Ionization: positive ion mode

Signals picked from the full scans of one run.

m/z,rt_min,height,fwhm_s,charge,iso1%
658.554,17.67,5.2e1,4,-,-
1278.567,17.67,3.8e1,2,-,-
1142.612,17.67,3.5e1,6,-,-
796.698,17.67,2.6e1,6,-,-
431.895,17.67,2.4e1,3,-,-
1686.446,17.67,2.1e1,5,-,-
1106.605,17.67,1.6e1,5,-,-
741.802,17.67,5.5e1,5,-,-
1006.664,17.67,5.1e1,8,1,34
1222.626,17.67,3.4e1,4,-,-
771.773,17.67,2.9e1,5,-,-
105.957,17.67,2.2e1,6,-,-
609.553,17.68,5.6e1,3,-,-
720.636,17.68,4.4e1,4,-,-
1246.647,17.68,3.8e1,5,-,-
589.490,17.68,3.5e1,3,-,-
1081.694,17.68,3.4e1,7,-,-
726.622,17.68,2.8e1,4,-,-
704.821,17.68,1.4e1,3,-,-
702.606,17.69,5.5e1,3,-,-
870.699,17.69,5.5e1,8,-,-
945.740,17.69,4.5e1,9,-,-
675.599,17.69,4.2e1,6,-,-
627.498,17.69,4.0e1,4,-,-
740.605,17.69,2.8e1,7,-,-
1045.650,17.69,2.0e1,4,-,-
537.870,17.70,5.0e1,12,-,-
841.722,17.70,4.5e1,5,-,-
535.451,17.70,2.9e1,4,-,-
401.909,17.71,5.6e1,7,-,-
593.518,17.71,5.6e1,4,-,-
633.553,17.71,5.5e1,4,-,-
700.597,17.71,4.6e1,4,-,-
671.561,17.71,4.2e1,11,-,-
1314.582,17.71,3.0e1,4,-,-
512.481,17.71,2.8e1,6,-,-
559.459,17.71,2.4e1,7,-,-
525.460,17.71,2.0e1,5,-,-
631.530,17.72,5.3e1,8,-,-
1414.537,17.72,2.2e1,7,-,-
524.481,17.72,5.4e1,7,-,-
601.492,17.72,4.8e1,9,-,-
561.468,17.72,3.6e1,5,-,-
1278.579,17.72,3.4e1,3,-,-
569.798,17.72,1.4e1,4,-,-
554.506,17.73,5.4e1,5,-,-
628.527,17.73,5.2e1,6,-,-
657.535,17.73,4.1e1,5,-,-
629.524,17.73,3.8e1,4,-,-
612.500,17.73,3.2e1,8,-,-
508.434,17.73,2.6e1,7,-,-
541.511,17.73,2.0e1,4,-,-
645.554,17.74,5.0e1,5,-,-
1022.552,17.74,4.4e1,4,1,55
589.501,17.74,4.1e1,5,-,-
534.448,17.74,3.5e1,7,-,-
760.676,17.74,3.4e1,6,-,-
539.483,17.74,2.6e1,5,-,-
462.814,17.74,2.1e1,6,-,-
593.528,17.75,5.6e1,3,-,-
625.582,17.75,4.6e1,3,-,-
613.492,17.75,3.7e1,5,-,-
684.569,17.75,3.5e1,3,-,-
1013.721,17.75,3.0e1,5,-,-
909.699,17.75,2.5e1,5,-,-
722.854,17.75,1.8e1,4,-,-
591.511,17.76,5.1e1,4,-,-
588.493,17.76,4.9e1,9,-,-
689.604,17.76,3.5e1,7,-,-
540.508,17.77,5.7e1,12,-,-
560.469,17.77,4.6e1,5,-,-
663.596,17.77,4.6e1,9,-,-
441.270,17.77,4.3e1,4,-,-
655.532,17.77,3.9e1,4,-,-
716.634,17.77,3.7e1,5,-,-
642.532,17.77,3.5e1,3,-,-
711.596,17.77,3.2e1,3,-,-
522.450,17.77,3.2e1,5,-,-
766.638,17.77,2.8e1,5,-,-
651.598,17.78,4.3e1,4,-,-
685.582,17.78,3.2e1,8,-,-
496.450,17.78,2.8e1,5,-,-
619.530,17.78,5.7e1,7,-,-
559.454,17.78,3.0e1,4,-,-
520.445,17.78,2.5e1,3,-,-
197.972,17.78,2.4e1,4,-,-
614.503,17.79,4.8e1,5,-,-
710.617,17.79,3.5e1,5,-,-
375.773,17.83,4.9e1,2,-,-
566.670,17.83,3.6e1,2,-,-
127.971,17.83,2.1e1,4,-,-
138.980,17.83,4.4e1,4,-,-
178.987,17.83,3.2e1,5,-,-
125.966,17.84,4.1e1,5,-,-
158.001,17.84,2.7e1,4,-,-
139.467,17.85,1.9e1,5,-,-
345.773,17.85,1.2e1,3,-,-
126.969,17.87,4.5e1,4,-,-
255.898,17.87,2.1e1,5,-,-
527.629,17.88,1.3e1,5,-,-
370.817,17.88,4.7e1,4,-,-
312.797,17.88,4.2e1,3,-,-
212.876,17.88,2.9e1,5,-,-
411.735,17.88,1.5e1,3,-,-
131.932,17.89,5.4e1,5,-,-
425.733,17.89,5.4e1,5,-,-
172.955,17.89,4.7e1,4,-,-
174.953,17.89,2.7e1,2,-,-
293.846,17.89,2.6e1,4,-,-
146.983,17.90,1.3e1,3,-,-
479.686,17.91,2.7e1,3,-,-
145.934,17.92,4.8e1,17,-,-
300.888,17.92,2.2e1,6,-,-
508.670,17.92,1.8e1,5,-,-
149.956,17.93,4.5e1,10,-,-
420.763,17.93,3.4e1,4,-,-
127.969,17.93,2.2e1,9,-,-
140.959,17.94,3.1e1,5,-,-
263.850,17.94,2.6e1,4,-,-
230.878,17.94,1.2e1,3,-,-
410.753,17.94,1.7e1,5,-,-
121.966,17.95,7.1e0,9,-,-
473.726,17.95,6.8e0,4,-,-
455.737,17.96,2.5e1,12,-,-
185.915,17.96,2.5e1,4,-,-
109.022,17.96,1.4e1,6,-,-
644.592,17.96,1.2e1,5,-,-
148.970,17.96,1.2e1,5,-,-
405.772,17.97,2.2e1,4,-,-
163.990,17.97,1.9e1,5,-,-
134.477,17.97,1.5e1,3,-,-
127.458,17.98,1.8e1,12,-,-
109.024,17.98,1.6e1,14,-,-
206.429,17.98,1.3e1,6,-,-
338.822,17.99,4.3e1,4,-,-
165.451,17.99,3.3e1,3,-,-
133.974,17.99,2.6e1,6,-,-
462.703,17.99,1.1e1,5,-,-
310.835,17.99,4.3e1,5,-,-
303.865,17.99,4.3e1,8,-,-
223.984,17.99,1.2e1,3,-,-
361.787,17.99,8.1e0,7,-,-
309.827,18.00,3.1e1,11,-,-
110.522,18.00,2.9e1,16,-,-
287.870,18.00,2.2e1,7,-,-
185.963,18.01,3.7e1,4,-,-
125.474,18.01,2.0e1,7,-,-
386.804,18.02,3.1e1,11,-,-
117.968,18.02,1.2e1,4,-,-
210.918,18.03,5.4e1,11,-,-
153.002,18.03,1.6e1,7,-,-
100.017,18.03,6.3e0,4,-,-
275.880,18.04,3.4e1,3,-,-
412.731,18.04,1.8e1,7,-,-
148.472,18.04,1.2e1,12,-,-
505.715,18.04,8.1e0,4,-,-
638.559,18.04,6.1e0,5,-,-
185.957,18.05,3.9e1,7,-,-
195.918,18.05,1.5e1,10,-,-
538.679,18.05,1.2e1,3,-,-
139.971,18.05,5.7e1,3,-,-
223.904,18.05,2.8e1,9,-,-
169.976,18.05,2.7e1,8,-,-
453.755,18.05,1.6e1,5,-,-
552.643,18.05,8.2e0,4,-,-
338.825,18.06,5.3e1,5,-,-
477.699,18.06,9.7e0,2,-,-
164.450,18.06,6.1e0,4,-,-
417.771,18.06,5.1e0,3,-,-
310.838,18.07,4.8e1,12,-,-
386.813,18.07,2.9e1,7,-,-
244.863,18.07,1.3e1,3,-,-
148.475,18.07,1.1e1,4,-,-
203.395,18.07,8.7e0,8,-,-
322.333,18.07,8.1e0,2,-,-
414.719,18.09,5.3e1,17,-,-
144.938,18.09,1.4e1,6,-,-
210.914,18.10,3.3e1,3,-,-
144.979,18.10,1.3e1,3,-,-
411.766,18.10,8.1e0,4,-,-
125.972,18.10,1.1e1,6,-,-
139.965,18.12,5.0e1,3,-,-
338.828,18.12,4.7e1,6,-,-
185.964,18.12,3.0e1,4,-,-
410.749,18.12,2.3e1,2,-,-
415.726,18.12,2.0e1,4,-,-
126.960,18.12,1.6e1,5,-,-
262.847,18.13,1.9e1,5,-,-
125.476,18.13,1.6e1,3,-,-
144.934,18.13,1.3e1,4,-,-
369.730,18.13,1.2e1,7,-,-
165.447,18.15,5.0e1,15,2,20
117.943,18.15,2.0e1,5,-,-
305.859,18.16,3.2e1,6,-,-
144.938,18.16,2.1e1,5,-,-
149.957,18.16,1.7e1,7,-,-
146.977,18.16,1.0e1,8,-,-
101.969,18.16,7.6e0,10,-,-
334.855,18.16,5.7e1,5,-,-
260.868,18.16,1.5e1,4,-,-
445.721,18.16,1.2e1,6,-,-
129.962,18.16,1.1e1,7,-,-
115.967,18.17,3.0e1,5,-,-
131.975,18.17,2.1e1,5,-,-
453.739,18.17,1.3e1,4,-,-
293.836,18.18,5.7e1,7,-,-
145.929,18.18,2.9e1,7,-,-
151.954,18.18,8.1e0,3,-,-
104.959,18.18,7.1e0,4,-,-
382.756,18.18,6.1e0,4,-,-
184.981,18.19,2.1e1,3,-,-
509.697,18.19,1.4e1,5,-,-
487.647,18.19,8.1e0,3,-,-
287.878,18.20,5.5e1,9,-,-
208.932,18.20,5.1e0,5,-,-
457.696,18.21,1.1e1,3,-,-
137.960,18.21,6.1e0,4,-,-
200.993,18.21,6.1e0,3,-,-
310.834,18.22,3.7e1,3,-,-
578.611,18.22,7.1e0,8,-,-
135.947,18.23,1.2e1,4,-,-
235.942,18.23,6.1e0,3,-,-
334.857,18.24,3.9e1,4,-,-
184.983,18.24,1.6e1,5,-,-
217.859,18.24,1.5e1,4,-,-
104.962,18.24,7.1e0,3,-,-
293.828,18.25,4.3e1,6,-,-
408.761,18.25,3.7e1,14,-,-
410.753,18.25,1.9e1,4,-,-
112.020,18.25,1.2e1,5,-,-
263.855,18.26,3.2e1,6,-,-
115.971,18.27,3.7e1,5,-,-
191.929,18.27,9.1e0,7,-,-
276.885,18.27,2.4e1,10,-,-
265.851,18.27,6.1e0,3,-,-
415.730,18.28,1.7e1,3,-,-
144.942,18.28,1.6e1,6,-,-
409.758,18.28,8.1e0,4,-,-
490.708,18.29,8.1e0,2,-,-
131.934,18.30,9.1e0,11,-,-
225.882,18.30,7.1e0,6,-,-
208.936,18.30,6.9e0,7,-,-
125.973,18.30,6.1e0,4,-,-
112.961,18.32,2.3e1,8,-,-
180.989,18.32,5.1e0,5,-,-
275.880,18.33,1.6e1,5,-,-
126.966,18.34,1.6e1,6,-,-
101.973,18.34,7.1e0,5,-,-
248.859,18.35,9.1e0,3,-,-
100.968,18.35,6.1e0,2,-,-
112.966,18.36,2.5e1,8,-,-
139.966,18.37,5.5e1,7,-,-
193.916,18.38,5.1e1,3,-,-
338.831,18.38,3.5e1,4,-,-
117.938,18.38,3.0e1,8,-,-
234.944,18.38,2.3e1,3,-,-
276.885,18.38,1.5e1,9,-,-
263.861,18.38,3.4e1,3,-,-
135.950,18.38,1.8e1,8,-,-
163.939,18.38,1.4e1,5,-,-
107.950,18.38,8.2e0,4,-,-
103.957,18.38,6.6e0,5,-,-
406.760,18.39,1.3e1,4,-,-
159.971,18.40,3.8e1,5,-,-
116.958,18.40,8.1e0,2,-,-
217.854,18.41,1.3e1,4,-,-
509.677,18.42,1.1e1,3,-,-
139.024,18.42,9.1e0,5,-,-
221.041,18.42,5.1e0,4,-,-
129.045,18.43,7.1e0,3,-,-
338.827,18.43,3.4e1,3,-,-
115.971,18.43,2.2e1,7,-,-
165.449,18.43,1.0e1,4,-,-
139.968,18.44,4.5e1,5,-,-
303.871,18.44,1.3e1,4,-,-
107.954,18.44,1.2e1,8,-,-
415.723,18.44,1.0e1,3,-,-
149.954,18.44,8.1e0,2,-,-
145.937,18.45,5.5e1,11,-,-
126.967,18.45,7.1e0,4,-,-
140.967,18.46,1.5e1,6,-,-
142.962,18.47,4.6e1,4,-,-
137.960,18.47,8.6e0,3,-,-
149.025,18.48,5.2e0,7,-,-
217.890,18.49,7.1e0,4,-,-
135.943,18.49,2.3e1,6,-,-
125.967,18.49,8.1e0,5,-,-
116.948,18.49,5.1e0,4,-,-
246.858,18.50,4.4e1,6,-,-
135.948,18.50,2.6e1,3,-,-
100.938,18.52,2.1e1,16,-,-
154.956,18.53,1.5e1,9,-,-
146.944,18.54,2.5e1,5,-,-
139.025,18.55,1.1e1,4,-,-
117.939,18.56,4.5e1,14,-,-
142.964,18.57,3.6e1,6,-,-
338.824,18.57,2.5e1,9,-,-
125.972,18.57,1.0e1,3,-,-
130.003,18.57,6.1e0,7,-,-
105.963,18.57,5.1e0,3,-,-
159.968,18.58,2.1e1,5,-,-
158.006,18.58,6.5e0,4,-,-
145.933,18.60,4.1e1,2,-,-
263.852,18.60,2.7e1,9,-,-
414.715,18.62,2.5e1,8,-,-
111.970,18.62,1.3e1,14,-,-
102.100,18.62,7.1e0,5,-,-
140.996,18.62,6.2e0,4,-,-
163.938,18.64,1.4e1,9,-,-
140.959,18.64,6.2e0,6,-,-
138.977,18.64,5.1e0,4,-,-
154.998,18.65,1.6e1,3,-,-
217.844,18.65,7.1e0,4,-,-
102.014,18.65,6.1e0,3,-,-
184.980,18.65,9.1e0,4,-,-
311.840,18.65,6.1e0,6,-,-
101.964,18.67,9.1e0,4,-,-
137.963,18.67,6.1e0,5,-,-
135.947,18.68,3.1e1,9,1,17
114.965,18.68,1.7e1,9,-,-
195.914,18.68,1.1e1,4,-,-
119.946,18.68,6.1e0,6,-,-
108.967,18.68,5.1e0,5,-,-
116.956,18.71,8.1e0,4,-,-
158.005,18.72,5.1e0,4,-,-
412.716,18.74,5.1e0,3,-,-
262.852,18.75,1.3e1,4,-,-
140.997,18.76,1.2e1,4,-,-
258.879,18.76,4.3e1,3,-,-
159.966,18.76,1.5e1,3,-,-
131.970,18.76,8.1e0,4,-,-
135.948,18.77,3.6e1,8,-,-
142.966,18.77,3.0e1,8,-,-
241.878,18.77,1.5e1,3,-,-
234.939,18.77,1.1e1,5,-,-
412.738,18.78,7.1e0,2,-,-
146.938,18.79,2.4e1,11,-,-
303.862,18.79,7.1e0,3,-,-
146.941,18.80,2.5e1,9,-,-
112.957,18.80,1.2e1,2,-,-
142.963,18.81,2.7e1,7,-,-
223.054,18.82,6.1e0,5,-,-
139.027,18.82,9.1e0,7,-,-
117.942,18.84,3.4e1,6,-,-
303.868,18.84,8.1e0,3,-,-
139.968,18.85,2.4e1,3,-,-
101.965,18.85,7.1e0,7,-,-
144.952,18.85,7.1e0,5,-,-
111.029,18.85,6.4e0,6,-,-
234.942,18.85,6.1e0,4,-,-
114.964,18.87,1.4e1,4,-,-
414.723,18.87,1.6e1,7,-,-
111.036,18.87,8.1e0,4,-,-
186.958,18.88,3.1e1,6,-,-
100.936,18.88,2.6e1,12,-,-
111.974,18.88,1.1e1,4,-,-
112.960,18.90,9.1e0,12,-,-
145.934,18.92,4.2e1,5,-,-
146.941,18.93,2.8e1,4,-,-
154.969,18.93,1.2e1,7,-,-
159.969,18.93,1.7e1,9,-,-
175.040,18.93,6.1e0,3,-,-
111.972,18.95,8.1e0,3,-,-
143.961,18.96,3.7e1,4,-,-
142.965,18.96,2.0e1,4,-,-
135.948,18.97,3.8e1,15,-,-
105.958,18.97,6.5e0,4,-,-
217.854,18.97,5.1e0,5,-,-
139.969,18.98,2.4e1,11,-,-
338.827,18.98,1.0e1,5,-,-
182.963,19.00,1.1e1,5,-,-
112.964,19.00,7.1e0,5,-,-
146.937,19.01,2.5e1,6,-,-
137.956,19.03,7.1e0,3,-,-
143.962,19.05,3.9e1,2,-,-
303.875,19.07,6.1e0,3,-,-
111.026,19.07,5.1e0,7,-,-
128.956,19.09,4.2e1,7,-,-
146.942,19.09,2.2e1,4,-,-
137.964,19.09,8.1e0,3,-,-
111.030,19.10,7.1e0,5,-,-
143.960,19.11,3.0e1,12,-,-
111.974,19.11,8.1e0,7,-,-
145.930,19.12,4.6e1,7,-,-
414.709,19.13,1.0e1,8,-,-
163.945,19.16,1.5e1,5,-,-
139.965,19.17,1.7e1,4,-,-
193.920,19.18,1.8e1,7,-,-
146.940,19.19,1.9e1,5,-,-
115.971,19.19,9.1e0,7,-,-
112.960,19.19,7.6e0,8,-,-
102.094,19.19,5.1e0,8,-,-
258.881,19.21,2.0e1,8,-,-
149.955,19.21,7.1e0,5,-,-
135.947,19.23,3.8e1,10,-,-
144.956,19.23,6.1e0,4,-,-
102.101,19.24,7.1e0,3,-,-
193.915,19.26,1.3e1,3,-,-
111.979,19.27,7.1e0,4,-,-
144.956,19.27,6.1e0,4,-,-
